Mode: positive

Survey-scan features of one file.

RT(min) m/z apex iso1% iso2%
15.87 600.503 5.0e1 - -
15.87 652.621 4.7e1 - -
15.87 705.645 2.4e1 - -
15.87 737.428 2.4e1 - -
15.87 301.137 2.3e1 - -
15.87 587.487 2.1e1 - -
15.87 103.961 1.9e1 - -
15.87 419.290 1.7e1 - -
15.87 573.361 1.6e1 - -
15.88 184.986 5.9e1 - -
15.88 676.628 5.3e1 - -
15.88 581.539 4.8e1 - -
15.88 339.173 3.9e1 - -
15.88 512.481 3.7e1 - -
15.88 603.532 3.0e1 - -
15.88 223.985 2.6e1 - -
15.88 932.562 2.0e1 - -
15.88 486.471 1.8e1 - -
15.89 540.517 6.1e1 - -
15.89 702.637 3.4e1 - -
15.89 684.606 2.6e1 - -
15.89 284.897 1.8e1 - -
15.90 564.509 8.0e1 - -
15.90 140.997 5.2e1 - -
15.90 553.517 4.8e1 - -
15.90 680.638 4.6e1 - -
15.90 508.450 4.2e1 - -
15.90 649.585 3.9e1 - -
15.90 382.179 3.7e1 - -
15.90 665.611 3.3e1 - -
15.90 746.665 2.1e1 - -
15.90 436.345 1.8e1 - -
15.90 619.394 1.7e1 - -
15.90 497.434 1.4e1 - -
15.91 380.191 8.0e1 29 -
15.91 550.497 7.4e1 - -
15.91 596.563 6.6e1 54 -
15.91 413.256 4.1e1 - -
15.91 569.560 3.8e1 - -
15.91 141.983 3.7e1 - -
